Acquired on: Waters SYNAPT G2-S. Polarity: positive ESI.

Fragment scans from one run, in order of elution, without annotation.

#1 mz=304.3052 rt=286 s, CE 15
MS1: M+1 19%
# m/z;intensité
91.0552;48
92.0595;10
121.0901;4
150.0555;3
152.1046;2
172.1232;5
203.0058;3
212.2402;83
213.2496;2
304.3032;100

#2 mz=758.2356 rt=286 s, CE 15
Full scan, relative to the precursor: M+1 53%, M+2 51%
# m/z;intensité
147.0680;30
207.0364;19
221.0871;34
281.0562;100
282.0576;34
341.0246;74
355.0761;22
429.0948;18
503.1196;23
758.2327;55

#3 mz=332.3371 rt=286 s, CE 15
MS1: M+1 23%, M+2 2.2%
# m/z;intensité
91.0553;15
240.2727;39
241.2761;8
332.3367;100

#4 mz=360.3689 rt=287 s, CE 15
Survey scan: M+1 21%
# m/z;intensité
91.0553;11
222.1301;1
258.0474;1
260.1046;1
268.3047;26
269.3103;4
336.9466;1
337.7132;1
347.1226;1
360.3679;100

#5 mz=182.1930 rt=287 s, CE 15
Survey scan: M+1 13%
# m/z;intensité
55.0546;9
83.0851;9
95.0604;7
100.9794;7
140.8746;10
155.0651;13
164.0469;12
182.1917;100

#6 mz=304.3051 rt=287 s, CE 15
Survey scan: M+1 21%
# m/z;intensité
91.0554;28
180.9829;3
192.9869;3
199.1422;2
205.1383;4
212.2410;57
213.2446;9
280.1785;3
294.1642;3
304.3054;100

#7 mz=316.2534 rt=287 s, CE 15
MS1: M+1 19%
# m/z;intensité
81.0468;28
85.0298;33
180.1518;22
206.1060;46
212.2390;25
216.1832;23
241.1638;74
266.9992;23
291.1931;29
316.2579;100

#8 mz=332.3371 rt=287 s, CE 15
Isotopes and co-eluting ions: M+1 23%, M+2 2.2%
# m/z;intensité
91.0556;15
240.2723;37
241.2760;9
332.3368;100

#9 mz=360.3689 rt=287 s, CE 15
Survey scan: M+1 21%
# m/z;intensité
91.0552;12
249.2348;1
268.3048;36
269.3025;2
269.3097;3
274.3145;1
335.1957;1
340.3088;1
360.3683;100

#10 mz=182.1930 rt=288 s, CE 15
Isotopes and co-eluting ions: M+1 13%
# m/z;intensité
84.0815;17
95.0859;51
100.1149;67
109.0789;27
140.0821;18
141.0832;17
165.1022;21
182.1905;100
182.1962;43

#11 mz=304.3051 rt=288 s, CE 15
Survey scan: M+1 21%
# m/z;intensité
82.0528;6
91.0561;57
140.0707;4
155.0651;3
174.9910;8
212.2408;100
213.2430;9
214.2455;4
289.2281;3
304.3040;92

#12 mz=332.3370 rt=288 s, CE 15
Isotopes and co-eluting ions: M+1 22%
# m/z;intensité
91.0551;18
92.0581;2
240.2724;45
241.2759;8
332.3371;100

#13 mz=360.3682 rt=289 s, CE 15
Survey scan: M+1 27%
# m/z;intensité
91.0555;10
92.0563;2
92.0595;2
122.0898;3
136.1113;1
144.0634;3
268.2809;1
268.3026;31
269.3032;1
360.3689;100

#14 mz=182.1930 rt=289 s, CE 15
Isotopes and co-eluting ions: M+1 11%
# m/z;intensité
71.0606;19
95.0620;21
100.1135;50
165.1046;15
166.1596;24
175.9852;38
182.1947;100

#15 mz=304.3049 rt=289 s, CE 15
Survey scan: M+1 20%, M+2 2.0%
# m/z;intensité
91.0557;23
92.0603;3
123.9862;3
212.2401;32
213.2435;3
247.2907;3
248.1719;2
248.9929;3
267.0022;8
304.3053;100

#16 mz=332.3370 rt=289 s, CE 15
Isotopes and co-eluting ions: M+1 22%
# m/z;intensité
91.0554;17
224.8601;1
240.2721;33
241.2759;9
242.2776;1
332.3370;100

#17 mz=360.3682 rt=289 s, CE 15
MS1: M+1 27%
# m/z;intensité
91.0555;10
92.0576;1
132.0797;1
144.0996;1
268.3046;34
269.3067;6
270.3094;1
298.1865;1
325.1870;1
360.3688;100

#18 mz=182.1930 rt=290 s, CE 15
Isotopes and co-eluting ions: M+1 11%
# m/z;intensité
83.0842;6
83.0877;13
98.9761;10
100.1140;42
138.0660;15
166.9877;8
182.1939;100

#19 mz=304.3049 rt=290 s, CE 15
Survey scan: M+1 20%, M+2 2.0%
# m/z;intensité
65.0401;4
91.0545;21
133.0760;2
178.9677;3
212.2395;35
213.2434;7
221.0829;3
265.1625;2
290.1507;2
304.3045;100

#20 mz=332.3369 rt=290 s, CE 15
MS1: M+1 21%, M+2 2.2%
# m/z;intensité
91.0549;12
92.0573;1
240.2721;36
241.2762;6
332.3368;100

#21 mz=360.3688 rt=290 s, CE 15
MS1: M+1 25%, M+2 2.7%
# m/z;intensité
65.0400;1
91.0545;13
92.0582;1
92.9845;1
268.3045;36
269.3079;5
308.9352;1
342.1864;1
347.9034;1
360.3691;100

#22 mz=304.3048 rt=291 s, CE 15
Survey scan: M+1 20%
# m/z;intensité
91.0545;38
121.0751;4
131.0728;4
149.1112;4
212.2409;64
213.2432;12
214.1794;3
241.1455;4
250.9747;8
304.3040;100

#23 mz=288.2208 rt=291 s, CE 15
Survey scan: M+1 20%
# m/z;intensité
85.0283;100
127.1134;13
145.1085;14
172.1215;24
179.0072;10
201.1460;11
230.1980;15
233.1715;11
245.1169;13
288.2207;51

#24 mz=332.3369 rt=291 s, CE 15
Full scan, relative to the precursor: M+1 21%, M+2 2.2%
# m/z;intensité
58.0656;1
65.0384;1
91.0549;13
92.0589;1
240.2721;35
241.2753;10
242.2791;1
332.3369;100

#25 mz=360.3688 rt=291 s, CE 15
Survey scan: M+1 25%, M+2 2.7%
# m/z;intensité
91.0552;14
92.0601;6
164.9367;1
240.2379;1
254.2472;1
268.3044;42
269.3052;8
270.3137;4
343.0237;1
360.3691;100

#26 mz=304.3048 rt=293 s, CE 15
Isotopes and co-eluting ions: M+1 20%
# m/z;intensité
91.0555;45
142.0391;6
149.1170;4
192.9975;4
212.2411;58
213.2419;5
240.1016;2
248.8730;2
266.0245;3
304.3063;100

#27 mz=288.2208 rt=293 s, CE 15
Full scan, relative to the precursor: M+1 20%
# m/z;intensité
84.0823;100
85.0311;74
123.1164;42
146.0723;24
159.0773;33
167.0699;29
169.0647;47
193.1119;41
226.1011;48
247.1656;44

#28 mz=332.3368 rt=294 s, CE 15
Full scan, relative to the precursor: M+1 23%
# m/z;intensité
65.0385;1
91.0549;16
92.0589;1
240.2723;36
241.2754;6
332.3364;100

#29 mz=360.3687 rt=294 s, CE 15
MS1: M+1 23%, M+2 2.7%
# m/z;intensité
58.0654;2
91.0551;13
92.0589;1
130.8816;2
214.1615;1
243.1976;1
268.3043;35
269.3076;4
325.9563;2
360.3690;100

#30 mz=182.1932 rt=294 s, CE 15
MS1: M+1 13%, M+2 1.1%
# m/z;intensité
81.0448;13
83.0854;10
100.1139;34
113.9347;18
137.1113;16
140.0829;13
153.1161;20
182.1918;100

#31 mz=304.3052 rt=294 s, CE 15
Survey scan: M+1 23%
# m/z;intensité
91.0551;14
92.0562;3
188.1085;3
212.2405;27
213.2426;12
222.9418;2
234.9186;3
252.9565;6
288.1620;2
304.3042;100

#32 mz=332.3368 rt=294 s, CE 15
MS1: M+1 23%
# m/z;intensité
91.0552;14
240.2723;37
241.2756;8
332.3367;100

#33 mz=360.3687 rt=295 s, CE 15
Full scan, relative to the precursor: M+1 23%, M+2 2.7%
# m/z;intensité
91.0554;14
268.3044;38
269.3042;3
269.3104;8
302.2372;3
311.1614;2
332.1693;1
342.9953;5
352.3519;1
360.3686;100

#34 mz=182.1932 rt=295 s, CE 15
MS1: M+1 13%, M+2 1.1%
# m/z;intensité
83.0861;13
100.1139;30
119.1212;6
123.0943;9
136.0908;10
139.1004;9
139.1263;15
182.1942;100

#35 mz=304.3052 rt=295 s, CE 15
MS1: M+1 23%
# m/z;intensité
91.0552;34
92.0578;2
116.0520;4
136.1147;2
179.9230;3
212.2395;32
233.0447;6
241.9971;3
260.1082;4
304.3041;100

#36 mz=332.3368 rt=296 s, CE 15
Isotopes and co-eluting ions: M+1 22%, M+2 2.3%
# m/z;intensité
58.0658;1
91.0548;17
240.2725;44
241.2763;7
332.3366;100

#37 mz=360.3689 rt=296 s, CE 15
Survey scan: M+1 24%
# m/z;intensité
91.0544;11
92.0577;2
230.9671;1
268.3039;39
269.3074;12
318.1514;1
328.2709;1
338.9957;1
360.3686;100

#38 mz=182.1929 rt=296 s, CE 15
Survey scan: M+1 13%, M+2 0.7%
# m/z;intensité
83.0861;6
96.0695;3
100.1096;5
100.1142;22
166.1267;5
182.1933;100

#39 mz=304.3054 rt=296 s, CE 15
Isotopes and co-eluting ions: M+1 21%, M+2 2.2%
# m/z;intensité
81.0448;3
91.0553;41
92.0572;6
119.0710;3
178.9672;4
189.0520;2
212.2392;28
213.2419;12
248.9954;3
304.3050;100

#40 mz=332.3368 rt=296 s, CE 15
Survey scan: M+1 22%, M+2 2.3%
# m/z;intensité
91.0551;13
240.2722;44
241.2749;9
332.3365;100

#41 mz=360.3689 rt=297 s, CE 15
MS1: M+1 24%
# m/z;intensité
91.0547;7
129.0826;1
166.0723;1
193.2009;1
216.1614;1
268.3043;46
269.3059;7
360.3689;100

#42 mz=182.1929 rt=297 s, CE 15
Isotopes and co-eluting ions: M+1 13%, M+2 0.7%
# m/z;intensité
83.0861;15
154.8737;8
182.1926;100

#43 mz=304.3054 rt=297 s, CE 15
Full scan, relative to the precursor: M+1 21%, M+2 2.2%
# m/z;intensité
58.0656;3
91.0550;24
91.0576;10
92.0598;5
162.1028;2
185.1377;3
212.2418;67
213.2458;11
267.0015;3
304.3033;100

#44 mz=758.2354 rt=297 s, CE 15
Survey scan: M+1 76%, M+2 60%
# m/z;intensité
147.0676;22
221.0877;30
281.0557;100
282.0587;17
283.0550;21
326.9701;15
341.0224;43
342.0210;15
503.1159;28
758.2363;35

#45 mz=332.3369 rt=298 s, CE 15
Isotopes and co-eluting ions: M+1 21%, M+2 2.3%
# m/z;intensité
77.0257;1
91.0550;15
92.0580;1
240.2720;42
241.2747;5
332.3365;100

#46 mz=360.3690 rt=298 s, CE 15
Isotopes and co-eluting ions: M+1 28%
# m/z;intensité
91.0557;16
92.0580;1
117.0714;3
253.1589;1
268.3047;37
269.3077;17
291.7181;2
307.9966;1
341.3014;2
360.3691;100

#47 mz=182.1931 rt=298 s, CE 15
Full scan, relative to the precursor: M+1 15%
# m/z;intensité
55.0535;8
75.9583;6
80.9720;9
83.0863;10
100.1101;6
110.0728;6
141.0783;10
153.1134;6
155.0706;7
182.1932;100

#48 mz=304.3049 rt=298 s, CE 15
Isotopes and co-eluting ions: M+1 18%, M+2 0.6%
# m/z;intensité
91.0549;27
122.0589;3
155.0770;2
212.2302;4
212.2393;32
213.2414;3
223.9466;3
249.9909;3
289.1983;3
304.3035;100

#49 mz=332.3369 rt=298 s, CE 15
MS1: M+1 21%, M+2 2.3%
# m/z;intensité
58.0653;1
91.0551;15
92.0590;4
240.2722;41
241.2769;8
332.3372;100

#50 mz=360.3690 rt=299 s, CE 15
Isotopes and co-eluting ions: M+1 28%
# m/z;intensité
58.0660;1
91.0552;8
92.0592;2
92.0797;1
240.1163;1
268.3043;35
269.3069;11
270.2512;1
271.0236;1
360.3691;100

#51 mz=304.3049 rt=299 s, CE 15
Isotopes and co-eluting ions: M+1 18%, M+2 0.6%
# m/z;intensité
91.0556;26
92.0581;4
97.0520;2
119.0854;3
189.0963;5
212.2409;72
213.2471;14
289.2281;4
298.3344;4
304.3057;100

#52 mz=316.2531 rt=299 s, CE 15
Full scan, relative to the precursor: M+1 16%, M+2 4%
# m/z;intensité
85.0279;53
85.0319;42
137.0894;19
141.0652;14
144.1081;32
148.0780;29
251.9283;35
257.1793;58
275.1580;34
316.2504;100

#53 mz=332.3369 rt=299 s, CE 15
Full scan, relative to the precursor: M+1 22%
# m/z;intensité
91.0550;13
92.0588;1
240.2720;44
241.2757;7
332.3366;100

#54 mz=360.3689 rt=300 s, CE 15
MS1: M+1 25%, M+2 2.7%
# m/z;intensité
91.0555;7
125.0617;1
185.1284;1
195.1978;1
201.9978;1
268.3037;40
269.0011;1
269.3074;4
317.1016;1
360.3691;100

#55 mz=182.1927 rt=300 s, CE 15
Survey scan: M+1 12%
# m/z;intensité
111.0671;23
122.1434;7
148.9378;5
182.1920;100

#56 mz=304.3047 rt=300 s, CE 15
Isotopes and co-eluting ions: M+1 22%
# m/z;intensité
91.0557;20
212.2398;45
212.2483;6
213.2415;6
213.2488;8
241.2722;2
250.9721;2
281.2720;2
291.2536;2
304.3052;100

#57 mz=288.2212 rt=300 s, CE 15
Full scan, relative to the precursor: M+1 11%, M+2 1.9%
# m/z;intensité
85.0289;100
95.0891;42
133.1041;64
144.1043;58
145.9104;31
211.8378;22
214.1026;33
250.9720;19
250.9928;19
275.2214;47

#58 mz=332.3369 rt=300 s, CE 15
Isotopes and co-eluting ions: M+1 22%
# m/z;intensité
91.0553;16
92.0605;1
240.2718;41
241.2753;8
332.3363;100

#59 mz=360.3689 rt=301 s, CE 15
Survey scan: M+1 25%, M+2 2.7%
# m/z;intensité
91.0552;6
91.0837;2
197.7749;2
217.8075;2
258.1518;1
266.8022;1
268.3040;44
269.3058;9
356.7306;1
360.3686;100

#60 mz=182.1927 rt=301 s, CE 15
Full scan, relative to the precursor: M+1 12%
# m/z;intensité
83.0861;15
100.1114;14
101.1164;12
182.1929;100

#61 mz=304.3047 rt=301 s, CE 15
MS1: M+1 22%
# m/z;intensité
65.0393;3
91.0547;13
92.0579;3
126.0339;3
148.0988;2
196.0290;3
212.2411;51
212.7518;3
213.2445;21
304.3050;100

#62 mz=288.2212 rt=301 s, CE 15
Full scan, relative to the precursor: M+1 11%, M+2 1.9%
# m/z;intensité
85.0293;100
149.0605;27
184.1370;51
185.0456;22
204.9705;18
205.2384;26
227.1459;43
235.0460;22
245.1172;34
288.2219;24

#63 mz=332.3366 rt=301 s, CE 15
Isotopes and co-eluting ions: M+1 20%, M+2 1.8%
# m/z;intensité
91.0548;14
240.2722;38
241.2753;8
332.3362;100

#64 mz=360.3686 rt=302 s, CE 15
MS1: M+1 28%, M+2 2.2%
# m/z;intensité
58.0653;1
91.0557;13
92.0580;2
124.1029;4
191.1124;2
268.3048;38
269.3084;11
310.3384;2
355.8346;1
360.3686;100

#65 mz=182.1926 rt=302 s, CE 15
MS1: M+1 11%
# m/z;intensité
73.0341;16
83.1002;9
85.8642;9
96.0695;6
98.9746;34
100.1139;25
151.0702;12
153.0537;11
182.1937;100

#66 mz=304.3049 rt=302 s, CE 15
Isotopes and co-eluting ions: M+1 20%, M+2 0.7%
# m/z;intensité
91.0543;26
143.0873;4
185.0643;3
188.9266;3
212.2402;50
236.1476;4
279.1284;4
290.2660;3
294.8967;4
304.3038;100

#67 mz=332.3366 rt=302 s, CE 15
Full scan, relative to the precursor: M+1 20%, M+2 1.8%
# m/z;intensité
91.0553;18
92.0580;1
240.2720;39
241.2745;9
332.3367;100

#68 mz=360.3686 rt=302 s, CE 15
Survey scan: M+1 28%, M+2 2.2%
# m/z;intensité
58.0644;2
91.0550;18
92.0559;2
119.0893;1
210.0154;1
268.3031;35
269.2933;1
269.3062;8
273.7148;1
360.3692;100

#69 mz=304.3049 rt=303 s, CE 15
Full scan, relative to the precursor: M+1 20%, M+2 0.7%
# m/z;intensité
91.0558;51
92.0606;6
145.0531;4
212.2365;11
212.2413;35
213.2446;6
262.1814;4
263.1448;3
268.2464;4
304.3058;100

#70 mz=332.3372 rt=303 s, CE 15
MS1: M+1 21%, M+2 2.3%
# m/z;intensité
91.0551;18
92.0579;3
195.1147;1
240.2729;42
241.2756;6
332.3369;100

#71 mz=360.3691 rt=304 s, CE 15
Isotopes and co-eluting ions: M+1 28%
# m/z;intensité
91.0557;10
92.0572;1
202.8253;2
268.3040;38
269.3042;6
269.3131;2
270.2463;2
270.3091;2
321.8630;2
360.3690;100

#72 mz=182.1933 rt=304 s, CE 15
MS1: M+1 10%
# m/z;intensité
71.8765;6
83.0884;5
100.1138;24
138.0738;11
176.0276;5
182.1924;100

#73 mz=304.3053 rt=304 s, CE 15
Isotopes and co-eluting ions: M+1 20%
# m/z;intensité
58.0645;2
91.0560;19
92.0575;3
107.0635;5
114.8580;44
212.1467;2
212.2406;54
213.2434;11
276.2612;2
304.3055;100

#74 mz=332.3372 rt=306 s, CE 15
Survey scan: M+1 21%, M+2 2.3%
# m/z;intensité
58.0658;1
91.0552;11
240.2723;41
241.2759;8
332.3367;100

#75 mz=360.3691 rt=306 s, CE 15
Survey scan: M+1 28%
# m/z;intensité
58.0643;1
91.0549;7
92.0579;1
268.3036;42
269.3073;7
269.3128;4
360.3677;100

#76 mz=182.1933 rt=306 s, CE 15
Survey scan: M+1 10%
# m/z;intensité
68.0485;11
83.0876;10
84.0876;14
100.1138;13
110.0731;26
110.0957;15
124.0802;11
140.0727;25
182.1913;100

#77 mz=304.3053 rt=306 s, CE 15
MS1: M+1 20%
# m/z;intensité
91.0545;25
111.0933;3
148.0753;4
196.0767;2
201.9359;2
212.2411;30
213.2441;3
219.8259;2
272.2045;2
304.3047;100

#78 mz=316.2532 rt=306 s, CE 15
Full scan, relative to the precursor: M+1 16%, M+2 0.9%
# m/z;intensité
67.0557;28
85.0282;35
91.0542;40
121.1030;24
144.1042;34
154.0787;17
229.1457;22
257.1768;39
285.0758;18
316.2493;100

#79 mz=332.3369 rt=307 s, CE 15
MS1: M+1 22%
# m/z;intensité
58.0659;1
91.0548;13
92.0575;2
240.2723;41
241.2757;7
332.3368;100

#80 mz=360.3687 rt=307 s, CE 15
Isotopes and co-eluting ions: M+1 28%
# m/z;intensité
91.0556;15
117.8477;1
147.0441;3
215.0855;2
228.0915;1
257.1686;1
268.3035;46
269.3065;9
270.3115;4
360.3686;100

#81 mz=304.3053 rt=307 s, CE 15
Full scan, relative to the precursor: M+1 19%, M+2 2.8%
# m/z;intensité
91.0548;54
121.0587;5
138.1022;4
212.2414;85
213.2448;31
214.2485;5
248.0776;6
254.9972;5
290.2210;9
304.3056;100

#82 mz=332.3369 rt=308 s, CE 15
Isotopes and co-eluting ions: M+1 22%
# m/z;intensité
91.0553;14
92.0576;2
240.2724;36
241.2758;4
332.3369;100

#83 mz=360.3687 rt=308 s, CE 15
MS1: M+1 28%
# m/z;intensité
91.0550;20
92.0587;1
118.8966;2
119.0868;1
160.9026;1
268.3047;41
269.3071;8
271.3104;1
281.9248;1
360.3684;100

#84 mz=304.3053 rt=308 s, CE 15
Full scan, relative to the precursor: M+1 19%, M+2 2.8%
# m/z;intensité
58.0643;2
65.0383;2
91.0545;7
92.0581;2
179.0036;4
199.1811;2
212.2399;57
276.2339;3
288.1111;3
304.3052;100

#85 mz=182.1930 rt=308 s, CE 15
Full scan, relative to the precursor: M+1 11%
# m/z;intensité
55.0557;16
70.0646;5
83.0841;16
83.0881;13
100.1118;11
108.0824;8
122.0841;10
182.1923;100

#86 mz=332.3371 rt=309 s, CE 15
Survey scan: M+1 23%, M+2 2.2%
# m/z;intensité
91.0550;13
92.0599;1
203.9676;1
240.2720;35
241.2766;9
242.2817;1
332.3369;100

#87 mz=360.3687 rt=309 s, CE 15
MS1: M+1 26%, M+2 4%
# m/z;intensité
70.0710;1
91.0546;8
136.1144;1
189.9753;1
253.0515;2
268.3042;47
269.3076;10
269.8380;1
329.7675;1
360.3688;100

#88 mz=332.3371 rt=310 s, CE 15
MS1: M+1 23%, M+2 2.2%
# m/z;intensité
58.0648;1
91.0550;15
92.0590;2
240.2724;45
241.2755;9
242.2767;1
332.3363;100

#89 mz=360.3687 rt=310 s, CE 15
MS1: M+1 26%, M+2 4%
# m/z;intensité
58.0672;2
91.0545;9
91.0601;2
149.1115;2
246.7857;2
268.3039;34
269.3090;7
270.3065;1
321.1407;2
360.3690;100

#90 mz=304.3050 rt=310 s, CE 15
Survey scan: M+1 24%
# m/z;intensité
69.1015;3
91.0544;20
99.0669;3
146.0819;5
205.1038;5
212.2401;55
213.2430;10
213.2523;3
215.1248;3
304.3065;100

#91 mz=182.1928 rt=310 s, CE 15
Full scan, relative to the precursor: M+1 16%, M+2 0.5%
# m/z;intensité
71.0614;13
83.0857;7
100.1118;7
153.0701;7
153.1134;7
182.1921;100

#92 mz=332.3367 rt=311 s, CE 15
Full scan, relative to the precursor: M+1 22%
# m/z;intensité
91.0550;15
92.0579;2
240.2723;43
241.2751;10
332.3360;100

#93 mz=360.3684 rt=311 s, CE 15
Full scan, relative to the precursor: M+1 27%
# m/z;intensité
91.0550;15
92.0579;2
120.0892;1
134.1270;2
249.8652;1
268.3036;42
269.3072;11
270.3087;3
326.9754;2
360.3685;100

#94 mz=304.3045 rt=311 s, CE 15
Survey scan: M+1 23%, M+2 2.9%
# m/z;intensité
91.0548;32
137.0950;5
178.0538;4
180.1106;6
212.2398;48
213.2464;5
222.1339;4
241.1263;8
270.1906;6
304.3052;100

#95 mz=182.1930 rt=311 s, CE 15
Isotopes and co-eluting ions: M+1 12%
# m/z;intensité
100.1169;11
111.0278;7
122.0729;10
149.0298;5
152.0652;6
161.9081;15
163.0914;5
182.1907;100
182.1958;77

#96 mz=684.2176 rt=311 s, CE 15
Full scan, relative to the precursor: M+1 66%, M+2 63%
# m/z;intensité
207.0355;67
221.0888;54
281.0570;46
341.0246;100
342.0228;53
355.0816;40
400.9934;38
429.0963;66
431.0913;37
684.2107;66

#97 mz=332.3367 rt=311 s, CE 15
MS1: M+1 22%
# m/z;intensité
58.0646;1
91.0551;18
92.0581;1
240.2722;42
241.2770;11
242.2747;1
332.3371;100

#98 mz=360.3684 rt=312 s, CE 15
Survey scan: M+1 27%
# m/z;intensité
91.0553;11
112.0884;1
117.0686;1
124.0819;2
146.9062;1
187.1707;1
268.3038;41
269.3082;8
347.6979;1
360.3687;100

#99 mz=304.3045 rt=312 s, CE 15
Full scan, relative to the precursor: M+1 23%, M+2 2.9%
# m/z;intensité
91.0553;8
93.0714;2
109.1006;2
212.2406;50
213.2455;12
215.1319;2
248.1409;2
258.9553;7
265.0218;3
304.3059;100

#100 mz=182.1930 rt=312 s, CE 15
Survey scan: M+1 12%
# m/z;intensité
83.0861;34
106.0651;27
140.0404;23
153.1165;72
182.1913;100

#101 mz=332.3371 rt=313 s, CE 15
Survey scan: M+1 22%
# m/z;intensité
58.0649;1
91.0551;16
92.0588;2
102.0055;1
240.2726;46
241.2748;8
329.9677;1
332.3363;100

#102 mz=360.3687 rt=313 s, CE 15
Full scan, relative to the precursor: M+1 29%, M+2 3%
# m/z;intensité
91.0552;13
92.0588;3
214.1978;4
268.3031;45
269.3065;8
279.7687;2
315.0413;3
322.7368;3
331.8723;3
360.3682;100

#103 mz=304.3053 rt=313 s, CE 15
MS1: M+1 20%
# m/z;intensité
58.0674;5
91.0551;14
107.0875;2
110.0707;2
178.9685;3
212.2409;49
213.2417;10
253.1492;2
264.0664;4
304.3056;100

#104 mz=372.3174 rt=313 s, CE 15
# m/z;intensité
85.0318;80
85.1003;100
86.0952;72
123.0659;75
252.9634;93
255.2385;68
313.2414;86
317.2476;75
325.9881;75
332.1882;68

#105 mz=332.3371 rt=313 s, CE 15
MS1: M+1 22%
# m/z;intensité
91.0552;18
92.0578;2
240.2726;42
241.2749;8
332.3365;100

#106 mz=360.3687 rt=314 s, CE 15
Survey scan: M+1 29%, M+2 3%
# m/z;intensité
91.0559;11
97.8817;1
172.0400;1
190.0861;1
226.2164;1
268.3039;29
269.3093;7
270.3087;1
306.7505;1
360.3688;100

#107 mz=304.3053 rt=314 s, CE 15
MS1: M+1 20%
# m/z;intensité
91.0553;31
92.0577;6
212.2408;62
213.2434;2
213.2487;8
221.1766;4
250.9698;3
266.1491;4
289.1455;3
304.3058;100

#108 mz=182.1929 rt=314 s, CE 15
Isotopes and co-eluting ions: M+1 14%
# m/z;intensité
69.0456;9
84.0900;24
145.0488;9
155.1201;14
182.1911;100

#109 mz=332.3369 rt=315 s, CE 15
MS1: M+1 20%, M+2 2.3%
# m/z;intensité
58.0647;1
91.0551;14
92.0583;1
240.2727;41
241.2760;6
267.2359;1
332.3373;100

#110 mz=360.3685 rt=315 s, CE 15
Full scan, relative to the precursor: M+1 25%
# m/z;intensité
91.0548;14
253.7579;1
268.3043;42
268.7101;2
269.3031;3
269.3096;7
270.3087;1
282.8099;2
289.9234;2
360.3692;100

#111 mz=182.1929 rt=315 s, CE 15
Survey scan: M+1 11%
# m/z;intensité
83.0867;23
100.1139;9
126.0810;11
141.1086;7
148.0294;11
165.1302;20
182.1939;100

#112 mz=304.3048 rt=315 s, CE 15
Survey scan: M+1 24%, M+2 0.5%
# m/z;intensité
87.0308;3
91.0562;18
120.9818;2
123.0702;2
211.9748;3
212.2409;46
213.2336;2
213.2430;2
261.2379;3
304.3044;100

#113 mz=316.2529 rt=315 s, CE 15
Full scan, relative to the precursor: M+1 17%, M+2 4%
# m/z;intensité
85.0289;63
86.0342;26
95.0874;25
124.0897;100
142.0865;38
174.0943;26
225.2583;59
257.0287;27
257.1834;29
316.2483;74

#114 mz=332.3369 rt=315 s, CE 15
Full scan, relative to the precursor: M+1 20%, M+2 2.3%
# m/z;intensité
91.0553;13
240.2724;41
241.2760;6
242.2802;1
243.2789;1
332.3366;100

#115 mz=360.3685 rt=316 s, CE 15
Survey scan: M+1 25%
# m/z;intensité
58.0656;1
91.0560;13
123.9192;3
203.1074;2
268.3045;36
268.3335;1
269.3068;7
287.8519;1
322.3677;1
360.3678;100

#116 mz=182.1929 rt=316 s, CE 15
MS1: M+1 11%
# m/z;intensité
100.1115;24
107.0600;17
115.0417;24
152.0616;12
153.1153;20
165.1077;10
182.1933;100

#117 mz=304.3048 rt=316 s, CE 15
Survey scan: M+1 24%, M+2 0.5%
# m/z;intensité
58.0656;4
65.0384;4
91.0551;13
212.2408;49
213.2403;4
213.2459;5
260.1541;4
260.2376;4
261.9205;4
304.3046;100

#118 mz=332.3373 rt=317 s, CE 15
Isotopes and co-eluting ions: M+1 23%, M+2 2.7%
# m/z;intensité
91.0549;19
240.2723;45
241.2745;9
242.2776;1
332.3364;100
